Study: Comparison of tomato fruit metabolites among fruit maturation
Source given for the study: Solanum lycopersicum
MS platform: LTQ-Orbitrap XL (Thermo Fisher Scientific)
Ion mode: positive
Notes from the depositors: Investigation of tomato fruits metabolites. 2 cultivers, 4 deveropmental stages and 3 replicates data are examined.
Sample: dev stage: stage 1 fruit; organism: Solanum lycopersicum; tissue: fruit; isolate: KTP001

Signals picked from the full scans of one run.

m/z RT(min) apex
419.191 98.15 3.6e4
129.507 98.15 3.0e4
139.963 98.18 1.1e5
199.205 98.18 6.4e4
578.074 98.18 3.9e4
199.975 98.21 3.9e4
145.035 98.21 3.2e4
178.009 98.24 3.7e4
150.014 98.26 8.0e4
275.938 98.26 4.7e4
192.061 98.26 4.5e4
102.034 98.26 4.1e4
235.176 98.26 4.0e4
327.091 98.26 3.7e4
199.029 98.29 6.6e4
130.008 98.32 1.9e5
578.104 98.32 3.5e4
104.009 98.32 3.0e4
199.180 98.35 3.8e4
247.943 98.38 7.9e4
129.055 98.38 5.6e4
578.054 98.38 3.6e4
578.165 98.38 3.2e4
327.070 98.41 3.8e4
578.226 98.41 2.9e4
199.203 98.44 6.6e4
327.074 98.44 6.2e4
178.086 98.44 5.5e4
200.996 98.47 6.0e4
171.035 98.47 5.6e4
110.060 98.47 4.0e4
235.170 98.47 3.4e4
327.064 98.50 3.2e4
148.019 98.50 2.9e4
578.093 98.53 3.4e4
578.209 98.53 3.4e4
578.189 98.53 3.1e4
176.013 98.56 8.3e4
108.044 98.56 3.9e4
327.080 98.65 5.3e4
578.122 98.68 4.1e4
102.034 98.68 3.3e4
199.203 98.71 6.4e4
327.073 98.71 4.5e4
578.373 98.74 3.6e4
578.342 98.74 3.0e4
578.385 98.74 2.9e4
235.176 98.86 5.0e4
235.184 98.90 9.8e4
200.996 98.93 6.1e4
578.153 98.93 3.4e4
327.060 98.99 3.8e4
578.239 99.05 4.4e4
327.055 99.08 4.5e4
578.288 99.08 3.0e4
578.106 99.11 5.1e4
327.081 99.17 4.2e4
199.206 99.23 5.9e4
578.058 99.23 3.3e4
327.059 99.29 5.0e4
578.330 99.39 4.0e4
578.253 99.42 3.4e4
199.204 99.45 5.7e4
578.292 99.45 3.2e4
578.170 99.54 3.1e4
327.033 99.57 4.2e4
